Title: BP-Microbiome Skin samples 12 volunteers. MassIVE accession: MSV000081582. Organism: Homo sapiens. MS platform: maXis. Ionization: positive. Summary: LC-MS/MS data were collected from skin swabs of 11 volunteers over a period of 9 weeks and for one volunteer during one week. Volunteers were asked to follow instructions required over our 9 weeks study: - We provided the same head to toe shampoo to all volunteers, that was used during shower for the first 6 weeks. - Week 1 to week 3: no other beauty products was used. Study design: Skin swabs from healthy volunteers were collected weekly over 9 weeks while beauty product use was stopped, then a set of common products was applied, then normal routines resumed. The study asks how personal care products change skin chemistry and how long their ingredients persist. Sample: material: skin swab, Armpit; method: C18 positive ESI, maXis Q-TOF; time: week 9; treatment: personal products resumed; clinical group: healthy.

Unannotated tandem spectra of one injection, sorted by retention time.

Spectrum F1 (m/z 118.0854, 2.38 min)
Intense, 40-100%:
118.0868
Moderate, 10-40%:
100.9991

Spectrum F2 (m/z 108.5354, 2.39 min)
Intense, 40-100%:
95.0131, 105.0180
Moderate, 10-40%:
102.9302
Faint, 0-10%:
92.0142

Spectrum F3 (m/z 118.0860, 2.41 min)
Intense, 40-100%:
118.0861
Moderate, 10-40%:
116.9644, 117.0909, 117.9644

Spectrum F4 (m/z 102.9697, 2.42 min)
Intense, 40-100%:
79.0138, 79.0297, 88.0215, 97.0262

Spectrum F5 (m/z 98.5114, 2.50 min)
Intense, 40-100%:
80.9929, 88.0254

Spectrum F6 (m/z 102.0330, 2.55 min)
Intense, 40-100%:
88.0228, 97.0282
Moderate, 10-40%:
91.0272, 100.0643

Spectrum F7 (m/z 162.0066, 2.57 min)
Intense, 40-100%:
84.9583, 102.9685, 107.0486, 143.9945, 162.0070
Moderate, 10-40%:
98.9815, 116.0006, 125.9828, 139.9778, 145.8618

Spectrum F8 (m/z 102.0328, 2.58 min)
Intense, 40-100%:
79.0156, 88.0216, 96.9216, 97.0279

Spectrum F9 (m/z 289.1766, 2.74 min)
Intense, 40-100%:
121.0298, 123.1186, 130.0525, 162.0772, 289.1799
Moderate, 10-40%:
97.1036, 99.1278, 129.0627, 210.9022, 283.0834

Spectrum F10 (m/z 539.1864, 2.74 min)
Intense, 40-100%:
182.0671, 219.1279, 232.9220, 245.0477, 341.2249, 376.1417, 451.4821, 507.5078, 527.0040, 539.1917

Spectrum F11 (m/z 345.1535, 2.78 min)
Intense, 40-100%:
89.0616, 120.0891, 123.0812, 191.0431, 213.0861, 251.0717, 269.9217, 279.0544, 326.0877, 327.1943

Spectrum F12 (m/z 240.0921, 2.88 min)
Intense, 40-100%:
240.0912
Moderate, 10-40%:
133.0818, 183.0959, 196.8009, 217.0377, 221.1069
Faint, 0-10%:
91.8617, 205.1963, 237.1552, 238.0684

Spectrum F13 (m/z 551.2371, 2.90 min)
Intense, 40-100%:
78.9713, 269.1181, 270.1127, 287.1298, 303.1471, 320.9244, 337.1062, 526.9849, 538.9941, 551.2443

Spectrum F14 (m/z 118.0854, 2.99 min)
Intense, 40-100%:
118.0852
Moderate, 10-40%:
88.0048

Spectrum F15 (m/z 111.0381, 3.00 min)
Intense, 40-100%:
86.9987, 88.0215, 91.0253, 96.0060, 96.9607, 97.0276, 99.0170
Moderate, 10-40%:
91.0537, 97.9320, 109.0924

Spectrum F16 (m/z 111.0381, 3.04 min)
Intense, 40-100%:
87.0016, 88.0246

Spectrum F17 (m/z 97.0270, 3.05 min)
Intense, 40-100%:
78.9997

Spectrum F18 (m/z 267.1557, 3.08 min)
Intense, 40-100%:
267.1551
Moderate, 10-40%:
106.9047, 119.0348, 122.0313, 155.1328, 207.1373, 262.0178
Faint, 0-10%:
204.0759, 207.0915, 209.1075

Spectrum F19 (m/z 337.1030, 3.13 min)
Intense, 40-100%:
319.2814, 337.1046
Moderate, 10-40%:
123.0480, 164.9497, 170.0955, 203.0548, 224.9843, 278.8849, 318.8766, 327.2409

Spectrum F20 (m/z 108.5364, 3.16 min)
Intense, 40-100%:
98.5149
Moderate, 10-40%:
89.5049, 96.0097, 97.5154, 98.5284, 106.5453
Faint, 0-10%:
98.6199, 98.9300

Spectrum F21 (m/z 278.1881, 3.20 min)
Intense, 40-100%:
92.0543, 105.0649, 187.1150, 233.1223, 260.1483, 261.0983
Faint, 0-10%:
273.0201

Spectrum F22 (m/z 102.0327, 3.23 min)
Intense, 40-100%:
88.0227, 97.0841, 97.1135

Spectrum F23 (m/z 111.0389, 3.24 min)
Intense, 40-100%:
88.0238, 99.0144
Moderate, 10-40%:
78.9696, 79.0138, 87.0025, 96.0097, 97.0288, 100.0325, 102.0266
Faint, 0-10%:
97.0037

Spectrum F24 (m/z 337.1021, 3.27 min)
Intense, 40-100%:
215.1438, 233.1099, 247.2400, 259.1646, 272.1237, 275.1920, 335.1707, 337.0998
Moderate, 10-40%:
123.1162, 219.8934

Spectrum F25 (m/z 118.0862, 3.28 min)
Intense, 40-100%:
118.0861
Moderate, 10-40%:
116.9638, 117.0541, 117.8728, 118.0326

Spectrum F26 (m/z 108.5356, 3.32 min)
Intense, 40-100%:
87.0056, 89.5031, 97.5135, 98.5098
Moderate, 10-40%:
75.5589, 90.5215, 99.3061, 100.6538

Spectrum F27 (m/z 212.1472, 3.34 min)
Intense, 40-100%:
151.1133, 194.0359, 195.1171
Moderate, 10-40%:
149.0605, 153.0894, 165.0110, 179.1019, 191.0293, 194.9868, 196.1378

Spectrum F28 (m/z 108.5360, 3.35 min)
Intense, 40-100%:
87.0062, 91.0765, 95.0073, 99.0092

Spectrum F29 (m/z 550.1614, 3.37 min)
Intense, 40-100%:
550.1669
Moderate, 10-40%:
133.0932, 137.0578, 166.9317, 211.0610, 223.0413, 309.0388, 337.1049, 482.1230, 527.4769

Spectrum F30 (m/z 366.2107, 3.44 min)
Intense, 40-100%:
97.1016, 111.0592, 159.1146, 178.9741, 183.1039, 191.1061, 287.0068, 320.2730, 349.1883
Moderate, 10-40%:
339.2192

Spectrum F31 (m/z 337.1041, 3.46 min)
Intense, 40-100%:
194.1217, 198.1893, 313.1974, 337.1062
Moderate, 10-40%:
99.0428, 156.9380, 168.9928, 335.1883

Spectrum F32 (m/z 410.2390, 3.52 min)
Intense, 40-100%:
173.0836, 410.2405
Moderate, 10-40%:
99.0447, 155.0675, 165.1335, 217.1090, 261.1347, 304.9115, 359.2521, 394.2246

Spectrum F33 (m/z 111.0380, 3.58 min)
Intense, 40-100%:
91.0310, 99.0119, 100.0284
Moderate, 10-40%:
82.0139

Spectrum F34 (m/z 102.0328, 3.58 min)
Intense, 40-100%:
88.0209, 97.0331, 99.5280
Moderate, 10-40%:
79.2843, 89.4729
Faint, 0-10%:
89.7175

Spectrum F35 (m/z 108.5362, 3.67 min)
Intense, 40-100%:
89.9625, 98.5093

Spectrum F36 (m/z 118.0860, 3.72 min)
Intense, 40-100%:
118.0877
Moderate, 10-40%:
116.9617, 117.8642
Faint, 0-10%:
118.3330

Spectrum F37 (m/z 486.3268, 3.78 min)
Intense, 40-100%:
486.3282
Moderate, 10-40%:
103.0756, 133.0848, 173.1206, 370.6600, 469.2993
Faint, 0-10%:
127.0806, 196.8761, 271.9633, 316.1100

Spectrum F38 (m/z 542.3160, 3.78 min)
Intense, 40-100%:
173.0814, 542.3140
Moderate, 10-40%:
133.0833, 217.1050, 230.9994, 261.1342, 305.2482, 376.2072, 525.2831, 540.6199

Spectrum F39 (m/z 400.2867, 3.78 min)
Intense, 40-100%:
400.2877
Moderate, 10-40%:
85.0297, 99.0427, 103.0725, 131.1055, 145.0530, 161.1396, 167.0678, 197.1523, 247.0933

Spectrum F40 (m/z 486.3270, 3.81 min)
Intense, 40-100%:
165.1079, 220.9413, 235.1633, 249.1850, 369.0275, 406.8432, 409.0917, 424.0015, 443.1238, 483.4857

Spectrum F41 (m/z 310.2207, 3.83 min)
Intense, 40-100%:
103.0774, 135.0752, 147.1012, 155.1104, 211.1014, 248.1037, 293.2030, 310.2241
Moderate, 10-40%:
109.1008, 179.0593

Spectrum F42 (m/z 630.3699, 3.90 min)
Intense, 40-100%:
155.0718, 176.0872, 217.1011, 630.3723
Moderate, 10-40%:
167.0346, 255.2087, 326.1201, 449.0486, 546.2464, 615.2637

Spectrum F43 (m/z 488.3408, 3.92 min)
Intense, 40-100%:
160.0263, 248.0538, 266.0913, 488.3399
Moderate, 10-40%:
83.0108, 103.0766, 131.1044, 177.1135, 195.1063, 477.2470

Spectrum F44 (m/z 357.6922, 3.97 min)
Intense, 40-100%:
163.0763, 179.1389, 184.9808, 258.9374, 269.1728
Moderate, 10-40%:
90.9740, 153.1285, 163.1011, 227.1343, 356.0525

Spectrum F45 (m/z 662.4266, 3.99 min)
Intense, 40-100%:
662.4254
Moderate, 10-40%:
87.0412, 133.0862, 191.0729, 193.1172, 213.1539, 279.8779, 305.9185, 396.9515, 417.1479

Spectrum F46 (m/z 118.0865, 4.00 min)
Intense, 40-100%:
118.0868
Moderate, 10-40%:
91.0536

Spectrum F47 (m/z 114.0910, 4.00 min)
Intense, 40-100%:
114.0923
Moderate, 10-40%:
96.0816

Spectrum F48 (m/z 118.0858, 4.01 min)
Intense, 40-100%:
118.0852
Moderate, 10-40%:
96.0252

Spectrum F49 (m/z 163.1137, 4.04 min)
Intense, 40-100%:
84.9619, 128.0439, 139.0737, 151.0620, 152.9763, 153.9515
Moderate, 10-40%:
140.9909, 163.1144

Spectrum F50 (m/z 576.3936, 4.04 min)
Intense, 40-100%:
193.0817, 341.2545, 353.2042, 362.1632, 450.1443, 507.1274, 518.8290, 561.2715, 568.4909, 576.4009

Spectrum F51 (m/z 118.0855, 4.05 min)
Intense, 40-100%:
118.0862
Moderate, 10-40%:
118.0335, 118.1473

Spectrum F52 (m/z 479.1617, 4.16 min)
Intense, 40-100%:
271.1980, 443.1373, 461.1457, 479.1628
Moderate, 10-40%:
268.8806, 272.2061, 363.1808, 409.1360, 444.1361, 462.1613

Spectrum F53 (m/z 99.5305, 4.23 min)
Intense, 40-100%:
88.0252
Moderate, 10-40%:
90.5290
Faint, 0-10%:
85.8437

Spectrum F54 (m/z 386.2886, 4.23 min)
Intense, 40-100%:
386.2876
Moderate, 10-40%:
137.0524, 215.0332, 334.2071
Faint, 0-10%:
161.1345, 193.1976, 211.0379, 243.9752, 351.2110, 384.1881

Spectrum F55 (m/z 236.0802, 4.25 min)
Intense, 40-100%:
236.0790
Moderate, 10-40%:
113.0562, 129.0603, 133.0359, 145.0092, 150.0959, 155.0811, 179.0619, 214.0839, 215.0886

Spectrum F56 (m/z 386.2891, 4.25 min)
Intense, 40-100%:
99.0486, 127.0761, 133.0886, 168.1513, 173.1319, 273.2170, 371.1807, 386.2862
Moderate, 10-40%:
197.1308, 333.2048

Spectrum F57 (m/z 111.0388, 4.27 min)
Intense, 40-100%:
77.9992, 79.0173, 87.0043, 91.0272, 99.0122, 100.0344, 102.0326
Moderate, 10-40%:
91.0765, 97.0272

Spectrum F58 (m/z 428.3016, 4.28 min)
Intense, 40-100%:
428.3013
Moderate, 10-40%:
114.0901, 145.0442, 151.1133, 167.0679, 170.9235, 191.1089, 249.1893, 365.6900, 396.9007

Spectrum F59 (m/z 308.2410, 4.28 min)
Intense, 40-100%:
291.2168
Moderate, 10-40%:
99.0794, 101.0950, 115.0796, 117.0890, 120.0869, 157.1219, 170.1058, 175.1352, 220.0614

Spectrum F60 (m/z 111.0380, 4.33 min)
Intense, 40-100%:
74.9725, 79.0164, 87.0025, 96.0136, 97.0284
Moderate, 10-40%:
99.0115
Faint, 0-10%:
103.0553

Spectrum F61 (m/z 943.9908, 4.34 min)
Intense, 40-100%:
943.9872
Moderate, 10-40%:
167.0678, 359.1429, 522.8212, 547.1942, 784.2609, 791.3583, 857.1677, 894.1613, 942.2999

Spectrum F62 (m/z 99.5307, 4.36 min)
Intense, 40-100%:
88.0234, 99.5318
Moderate, 10-40%:
88.5221

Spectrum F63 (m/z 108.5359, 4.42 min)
Intense, 40-100%:
98.5137
Moderate, 10-40%:
97.6371, 100.0284

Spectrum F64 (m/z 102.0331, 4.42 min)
Intense, 40-100%:
79.0157, 88.0215, 89.0203

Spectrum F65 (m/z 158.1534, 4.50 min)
Intense, 40-100%:
121.9457, 158.1518
Moderate, 10-40%:
90.9760, 95.0499

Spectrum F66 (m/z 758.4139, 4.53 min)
Intense, 40-100%:
173.0822, 174.0905, 217.1045, 305.1614, 323.0861, 331.1758, 333.4008, 390.1806, 433.1954, 580.9334

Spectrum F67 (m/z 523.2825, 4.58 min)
Intense, 40-100%:
324.0979, 397.2650, 486.2547, 498.5022, 507.5027
Moderate, 10-40%:
303.9920, 317.0152, 427.0480, 480.8270, 504.2923

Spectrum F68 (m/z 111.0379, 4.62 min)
Intense, 40-100%:
87.0048, 87.8649, 88.0215, 97.0280, 99.0103, 111.0361
Moderate, 10-40%:
79.0190, 79.0526, 99.9290, 109.0155

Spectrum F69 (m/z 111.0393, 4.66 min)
Intense, 40-100%:
74.9226, 79.0209, 91.0272, 97.0253, 99.0131, 100.0305

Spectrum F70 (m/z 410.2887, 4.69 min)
Intense, 40-100%:
410.2900
Moderate, 10-40%:
93.0680, 99.0776, 135.0845, 207.1402, 207.1774, 250.1842, 321.1491, 365.2265, 365.2797

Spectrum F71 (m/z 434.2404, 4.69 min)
Intense, 40-100%:
417.2098
Moderate, 10-40%:
111.0468, 117.0694, 173.0780, 199.0984, 217.1027, 418.2209, 427.1515, 432.2406, 434.2346

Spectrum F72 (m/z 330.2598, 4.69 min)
Intense, 40-100%:
149.0601, 315.1920
Moderate, 10-40%:
87.0303, 113.0288, 151.1158, 225.0440, 272.1996, 275.1891, 300.9673, 311.1744

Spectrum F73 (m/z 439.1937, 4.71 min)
Intense, 40-100%:
439.1903
Faint, 0-10%:
117.0951, 142.9426, 218.0845, 289.1935, 305.9017, 391.6942, 399.0184, 424.3375, 437.2468

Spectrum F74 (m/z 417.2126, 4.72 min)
Intense, 40-100%:
80.9499, 99.0408, 109.1020, 134.9990, 140.0742, 143.9355, 158.9642, 211.1246, 218.1080, 417.2072

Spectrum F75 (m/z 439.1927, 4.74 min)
Intense, 40-100%:
439.1935
Moderate, 10-40%:
208.0509, 222.1100, 233.1647, 273.9075, 300.8636, 420.3988
Faint, 0-10%:
217.1081, 231.1021, 282.9028

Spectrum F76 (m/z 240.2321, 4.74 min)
Intense, 40-100%:
240.2316
Moderate, 10-40%:
90.9721, 105.0352, 163.0834, 165.1590, 187.1393, 221.9945, 223.1333, 223.2016, 228.1139

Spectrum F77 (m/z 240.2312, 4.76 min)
Intense, 40-100%:
96.0485, 183.1698, 223.0827, 240.2322
Moderate, 10-40%:
146.0225, 151.0862, 207.0970

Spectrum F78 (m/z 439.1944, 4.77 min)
Intense, 40-100%:
439.1914
Moderate, 10-40%:
155.0657, 217.1136, 249.1566, 268.9782, 287.1986, 317.1533, 379.1623, 412.8756, 433.3565

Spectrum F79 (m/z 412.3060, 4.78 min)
Intense, 40-100%:
412.3055
Moderate, 10-40%:
99.0793, 137.0974, 141.0885, 149.1282, 183.0098, 233.1964, 251.2026, 353.2279, 395.2918

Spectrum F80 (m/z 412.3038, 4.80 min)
Intense, 40-100%:
412.3031
Moderate, 10-40%:
85.0627, 99.0793, 121.0648, 145.1064, 177.1042, 207.1373, 251.1913, 353.2601, 410.2951

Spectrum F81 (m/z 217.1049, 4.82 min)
Intense, 40-100%:
217.1061
Moderate, 10-40%:
129.0536, 172.1029, 172.1368, 177.9757, 181.1590, 182.0832, 199.0915, 199.1645, 203.0208

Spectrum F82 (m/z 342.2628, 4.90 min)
Intense, 40-100%:
85.0279, 85.0682, 105.0750, 161.0513, 163.0809, 183.1739, 240.2306, 261.1882, 267.1623, 283.1917

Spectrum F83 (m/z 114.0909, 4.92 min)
Intense, 40-100%:
114.0895
Moderate, 10-40%:
97.0644
Faint, 0-10%:
75.6072

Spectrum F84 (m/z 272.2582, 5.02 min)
Intense, 40-100%:
254.2465, 272.2615
Moderate, 10-40%:
80.9498, 131.0872, 135.1190, 136.0704, 213.0032, 224.2214, 254.2724, 255.2526

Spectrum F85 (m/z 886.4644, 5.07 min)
Intense, 40-100%:
247.0495, 289.1290, 292.2030, 365.2945, 433.2036, 719.3416, 735.0268, 747.1816, 764.7262, 886.4706

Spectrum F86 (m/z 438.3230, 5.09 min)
Intense, 40-100%:
99.0798, 134.8857, 189.0887, 274.8985, 436.2955, 438.3182
Moderate, 10-40%:
145.0991, 234.9345, 330.9911, 403.1943

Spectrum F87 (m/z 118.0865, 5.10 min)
Intense, 40-100%:
118.0862
Moderate, 10-40%:
117.9721, 118.1212

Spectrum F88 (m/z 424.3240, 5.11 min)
Intense, 40-100%:
157.1220, 407.2989
Moderate, 10-40%:
99.0783, 115.0719, 165.1257, 193.1506, 288.9293, 307.9562, 331.2408, 404.8167

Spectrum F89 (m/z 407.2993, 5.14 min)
Intense, 40-100%:
99.0786, 99.1021, 149.1257, 157.1242, 194.1576, 256.1429, 269.1446, 296.9612, 331.2156, 362.9010

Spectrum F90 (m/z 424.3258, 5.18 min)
Intense, 40-100%:
99.0821, 157.1197, 407.3006
Moderate, 10-40%:
101.1029, 115.0689, 175.1288, 241.1454, 274.8460, 281.0468, 360.2324

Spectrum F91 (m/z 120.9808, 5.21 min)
Intense, 40-100%:
84.9582, 97.0252, 103.9511, 120.9838

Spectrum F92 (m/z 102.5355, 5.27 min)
Intense, 40-100%:
88.0213, 97.0279
Moderate, 10-40%:
92.0389, 100.0304

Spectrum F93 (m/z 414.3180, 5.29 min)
Intense, 40-100%:
414.3221
Moderate, 10-40%:
119.0782, 281.1402, 288.9230, 309.9971, 315.1812, 332.9800, 350.8691, 360.0099, 412.3019

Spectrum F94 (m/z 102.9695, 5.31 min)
Intense, 40-100%:
79.0191, 88.0226, 97.0277

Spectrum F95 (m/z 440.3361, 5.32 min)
Intense, 40-100%:
440.3304
Moderate, 10-40%:
133.1024, 140.1423, 147.1139, 272.0322, 279.2279, 310.1266, 410.9596, 423.3469, 438.1959

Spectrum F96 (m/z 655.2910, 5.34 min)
Intense, 40-100%:
437.1901, 655.2927
Moderate, 10-40%:
99.0387, 133.0863, 275.1591, 396.9203, 439.1990, 496.2450, 585.2585, 615.8993

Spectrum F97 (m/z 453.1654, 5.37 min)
Intense, 40-100%:
453.1633
Moderate, 10-40%:
119.0833, 135.0867, 179.1018, 214.9166, 250.9423, 262.9097, 272.9674, 324.2055, 435.9388

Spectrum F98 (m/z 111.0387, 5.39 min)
Intense, 40-100%:
79.0208, 88.0271, 97.0272, 99.0249, 102.0325
Moderate, 10-40%:
92.9797

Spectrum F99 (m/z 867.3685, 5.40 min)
Intense, 40-100%:
437.2112, 453.1713, 454.1639, 836.1188
Moderate, 10-40%:
251.1061, 310.8586, 370.3079, 400.0314, 606.1648, 738.0428

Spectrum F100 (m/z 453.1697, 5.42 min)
Intense, 40-100%:
173.1396, 191.0895, 194.0716, 223.0886, 228.1318, 239.0813, 276.1260, 334.9087, 353.1551, 368.9853

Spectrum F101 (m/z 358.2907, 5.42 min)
Intense, 40-100%:
358.2899
Moderate, 10-40%:
105.0325, 130.0445, 163.0718, 222.9907, 245.8416, 259.9332, 299.0352, 338.8639, 339.2445

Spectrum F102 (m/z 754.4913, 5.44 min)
Intense, 40-100%:
270.9083, 437.2020
Moderate, 10-40%:
106.9476, 134.1063, 312.9682, 351.2186, 435.2909, 483.8610, 501.1720, 531.2173

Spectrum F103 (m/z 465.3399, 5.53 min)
Intense, 40-100%:
99.0794, 101.0910, 117.0908, 157.1198, 157.1497, 187.1530, 291.2354, 298.9358, 342.9383, 465.3348

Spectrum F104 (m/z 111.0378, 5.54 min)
Intense, 40-100%:
79.0138, 87.0013, 99.0032, 100.0304, 106.0329
Moderate, 10-40%:
90.8793, 103.9633, 109.0384

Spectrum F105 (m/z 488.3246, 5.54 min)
Intense, 40-100%:
445.2766, 446.2974, 488.3276
Moderate, 10-40%:
107.0815, 217.1079, 370.2660, 392.9225, 439.1449, 453.0336, 485.3672

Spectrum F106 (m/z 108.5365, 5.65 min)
Intense, 40-100%:
98.5109
Moderate, 10-40%:
99.9649
Faint, 0-10%:
83.3026, 100.7774

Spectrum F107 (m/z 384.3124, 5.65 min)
Intense, 40-100%:
95.0848, 117.0887, 125.0273, 128.0371, 140.0695, 253.1928, 283.2909, 328.0001, 339.1534, 368.2224

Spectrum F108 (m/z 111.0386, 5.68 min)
Intense, 40-100%:
88.0085, 90.9475, 97.0331, 97.0840

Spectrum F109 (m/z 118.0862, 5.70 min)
Intense, 40-100%:
118.0859
Moderate, 10-40%:
100.9971

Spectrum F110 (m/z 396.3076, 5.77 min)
Intense, 40-100%:
101.0550, 111.0844, 133.0864, 175.1440, 251.1314, 303.1576, 335.1346, 337.2451, 354.9023, 379.2944

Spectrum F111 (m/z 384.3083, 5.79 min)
Intense, 40-100%:
384.3043
Moderate, 10-40%:
97.0872, 135.1190, 225.2257, 227.1182, 278.9046, 282.2845, 325.2179, 326.3135, 366.3021

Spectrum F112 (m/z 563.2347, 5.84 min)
Intense, 40-100%:
155.0762, 250.1117, 434.2139, 444.2000, 538.1960, 552.7504, 560.2254, 560.4661, 560.7388, 563.2422

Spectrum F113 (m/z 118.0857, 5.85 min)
Intense, 40-100%:
118.0860
Moderate, 10-40%:
76.1858

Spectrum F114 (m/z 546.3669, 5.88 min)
Intense, 40-100%:
546.3670
Moderate, 10-40%:
196.1210, 204.8918, 273.8847, 282.9297, 311.2130, 339.2304, 411.2984, 421.2637, 543.2581

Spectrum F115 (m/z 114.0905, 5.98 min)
Intense, 40-100%:
114.0930
Moderate, 10-40%:
95.6049, 98.0677
Faint, 0-10%:
102.5170, 112.1407

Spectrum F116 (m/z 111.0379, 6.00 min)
Intense, 40-100%:
98.5120
Moderate, 10-40%:
79.0173, 90.5262, 99.5291

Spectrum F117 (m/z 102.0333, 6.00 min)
Intense, 40-100%:
88.0266, 97.0273
Moderate, 10-40%:
79.0173, 84.9619
Faint, 0-10%:
98.1289

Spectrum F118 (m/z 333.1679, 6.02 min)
Intense, 40-100%:
95.0130, 149.0594, 150.0636, 254.2123, 278.0555, 313.3487, 317.2103
Moderate, 10-40%:
196.9487, 260.1547, 331.2102
